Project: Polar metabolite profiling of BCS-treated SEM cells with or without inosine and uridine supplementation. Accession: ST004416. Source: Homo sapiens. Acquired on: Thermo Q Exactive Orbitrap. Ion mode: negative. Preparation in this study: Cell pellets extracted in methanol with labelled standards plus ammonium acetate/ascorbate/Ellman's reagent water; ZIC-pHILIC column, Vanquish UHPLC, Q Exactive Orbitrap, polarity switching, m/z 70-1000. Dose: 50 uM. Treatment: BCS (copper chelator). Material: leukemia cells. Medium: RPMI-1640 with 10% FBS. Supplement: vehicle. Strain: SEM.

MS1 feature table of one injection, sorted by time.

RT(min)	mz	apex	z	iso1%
9.93	155.000	6.9e5	-	-
9.93	135.026	4.2e5	-	-
9.93	536.057	1.3e5	-	-
9.93	172.959	1.2e5	-	-
9.93	213.041	9.6e4	-	-
9.95	168.985	4.6e5	-	-
9.95	249.062	2.5e5	-	-
9.95	100.986	1.5e5	-	-
9.95	200.987	1.4e5	-	-
9.97	531.083	2.0e5	-	-
9.97	169.009	1.1e5	-	-
9.99	135.022	6.3e5	-	-
9.99	217.036	5.7e5	-	-
9.99	423.248	2.0e5	-	-
9.99	153.994	9.0e4	-	-
10.01	459.001	7.1e5	-	-
10.01	135.047	4.6e5	-	-
10.01	71.014	4.3e5	-	-
10.01	135.013	3.3e5	-	-
10.01	497.055	2.5e5	-	-
10.01	153.032	1.9e5	-	-
10.01	437.006	1.1e5	-	-
10.02	112.989	8.0e5	-	-
10.02	426.031	7.9e5	-	-
10.02	273.025	3.4e5	-	-
10.02	452.992	3.3e5	-	-
10.04	134.990	1.3e6	-	-
10.04	228.997	1.3e6	-	-
10.04	423.046	1.3e6	-	-
10.04	157.013	9.4e5	-	-
10.04	135.020	7.2e5	-	-
10.04	135.040	6.9e5	-	-
10.04	423.060	6.5e5	-	-
10.04	105.758	4.1e5	-	-
10.04	261.025	4.0e5	-	-
10.04	422.794	3.9e5	-	-
10.04	423.069	3.3e5	-	-
10.04	88.986	3.1e5	-	-
10.04	667.023	2.4e5	-	-
10.04	129.032	2.2e5	-	-
10.04	99.007	1.8e5	-	-
10.04	519.190	1.6e5	-	-
10.04	105.509	1.0e5	-	-
10.06	534.969	1.1e6	-	-
10.06	307.048	1.1e6	-	-
10.06	332.062	5.0e5	-	-
10.06	423.260	4.1e5	-	-
10.06	282.020	3.6e5	-	-
10.06	89.006	2.8e5	-	-
10.06	480.982	2.2e5	-	-
10.06	86.001	1.6e5	-	-
10.08	89.024	1.5e6	-	-
10.08	72.993	8.6e5	-	-
10.08	290.007	2.6e5	-	-
10.08	101.005	2.3e5	-	-
10.08	101.003	2.2e5	-	-
10.08	86.025	1.6e5	-	-
10.08	74.001	1.1e5	-	-
10.10	647.005	1.2e6	1	30
10.10	279.052	1.1e6	-	-
10.10	195.052	3.2e5	-	-
10.10	713.504	1.8e5	-	-
10.10	183.014	1.6e5	-	-
10.12	437.006	2.2e5	-	-
10.12	228.984	1.5e5	-	-
10.14	438.982	1.3e6	1	16
10.14	135.042	7.0e5	-	-
10.14	306.051	2.4e5	-	-
10.14	218.024	1.7e5	-	-
10.14	139.024	1.4e5	-	-
10.16	367.486	4.9e5	-	-
10.16	311.062	3.8e5	-	-
10.16	267.036	3.3e5	-	-
10.16	135.014	2.7e5	-	-
10.16	289.115	2.6e5	-	-
10.16	535.971	2.6e5	-	-
10.16	545.968	2.4e5	-	-
10.16	281.051	1.7e5	-	-
10.16	207.096	1.3e5	-	-
10.16	134.999	1.0e5	-	-
10.18	175.037	1.1e6	-	-
10.18	422.984	5.5e5	-	-
10.18	278.056	3.1e5	-	-
10.18	308.051	1.6e5	-	-
10.18	136.005	1.4e5	-	-
10.18	116.037	1.3e5	-	-
10.18	91.022	1.2e5	-	-
10.18	84.009	1.1e5	-	-
10.20	128.037	1.4e6	-	-
10.20	402.995	5.0e5	-	-
10.20	424.055	4.4e5	-	-
10.20	587.979	3.2e5	-	-
10.20	381.068	3.1e5	-	-
10.20	483.043	3.1e5	-	-
10.20	757.968	2.5e5	-	-
10.20	516.973	2.1e5	-	-
10.20	422.967	1.9e5	-	-
10.20	169.009	1.8e5	-	-
10.20	244.971	1.3e5	-	-
10.20	158.926	1.3e5	-	-
10.20	326.188	1.2e5	-	-
10.20	81.778	1.1e5	-	-
10.22	134.049	5.2e5	-	-
10.22	381.037	3.8e5	-	-
10.22	362.052	2.2e5	-	-
10.22	205.160	1.1e5	-	-
10.24	78.959	4.4e5	-	-
10.24	422.787	3.2e5	-	-
10.24	392.903	2.4e5	-	-
10.24	109.042	1.3e5	-	-
10.24	273.025	1.1e5	-	-
10.26	426.021	1.2e6	1	15
10.26	365.043	2.4e5	-	-
10.26	175.017	1.6e5	-	-
10.26	81.046	1.3e5	-	-
10.26	171.008	8.8e4	-	-
10.28	264.474	5.1e5	-	-
10.28	319.044	3.9e5	-	-
10.28	407.083	1.2e5	-	-
10.28	297.153	1.1e5	-	-
10.28	174.014	1.1e5	-	-
10.30	602.987	7.2e5	-	-
10.30	207.026	2.8e5	-	-
10.30	229.987	2.1e5	-	-
10.30	350.975	1.9e5	-	-
10.30	135.054	1.9e5	-	-
10.30	190.037	1.6e5	-	-
10.30	406.044	1.1e5	-	-
10.31	72.993	4.9e5	-	-
10.31	189.022	2.9e5	-	-
10.31	704.004	1.9e5	-	-
10.31	348.026	1.8e5	-	-
10.31	243.015	1.4e5	-	-
10.31	409.031	1.2e5	-	-
10.31	202.037	1.0e5	-	-
10.31	346.056	9.2e4	-	-
10.33	309.046	1.0e6	-	-
10.33	241.012	5.1e5	-	-
10.33	135.075	2.6e5	-	-
10.33	423.248	2.4e5	-	-
10.33	527.066	2.0e5	-	-
10.33	312.172	1.2e5	-	-
10.33	279.041	1.0e5	-	-
10.33	367.974	1.0e5	-	-
10.35	154.016	4.8e5	-	-
10.35	88.040	4.3e5	-	-
10.35	158.011	4.3e5	-	-
10.35	197.019	1.9e5	-	-
10.35	176.034	1.6e5	-	-
10.35	130.016	8.9e4	-	-
10.37	155.000	4.8e5	-	-
10.37	308.051	1.0e5	-	-
10.39	114.021	3.2e5	-	-
10.39	405.040	2.0e5	-	-
10.39	310.050	1.5e5	-	-
10.39	291.036	1.2e5	-	-
10.41	157.027	4.4e5	-	-
10.41	423.255	2.8e5	-	-
10.41	423.069	2.0e5	-	-
10.41	422.798	1.3e5	-	-
10.41	495.080	7.9e4	-	-
10.43	135.043	2.4e5	-	-
10.43	422.056	1.9e5	-	-
10.43	461.057	1.6e5	-	-
10.43	238.979	1.2e5	-	-
10.43	221.031	1.2e5	-	-
10.43	453.993	8.0e4	-	-
10.45	119.000	1.2e6	-	-
10.45	175.018	1.2e5	-	-
10.45	193.009	1.1e5	-	-
10.45	409.032	1.0e5	-	-
10.45	175.087	7.4e4	-	-
10.45	171.031	6.3e4	-	-
10.47	76.970	3.9e5	-	-
10.47	263.041	2.8e5	-	-
10.47	137.026	1.2e5	-	-
10.47	96.009	9.9e4	-	-
10.47	247.046	8.8e4	-	-
10.49	341.073	1.1e6	1	19
10.49	468.066	1.9e5	-	-
10.49	539.069	1.7e5	-	-
10.49	465.088	1.2e5	-	-
10.49	399.042	1.1e5	-	-
10.49	322.980	1.1e5	-	-
10.49	299.041	1.1e5	-	-
10.49	233.155	9.8e4	-	-
10.49	422.256	6.5e4	-	-
10.49	208.987	6.3e4	-	-
10.49	171.988	5.1e4	-	-
10.51	72.993	3.3e5	-	-
10.51	423.077	1.5e5	-	-
10.51	367.973	1.0e5	-	-
10.51	188.021	5.2e4	-	-
10.53	451.073	2.3e5	-	-
10.53	557.081	1.9e5	-	-
10.53	185.010	1.1e5	-	-
10.53	123.903	9.1e4	-	-
10.53	194.998	8.7e4	-	-
10.53	87.007	7.5e4	-	-
10.53	153.994	6.9e4	-	-
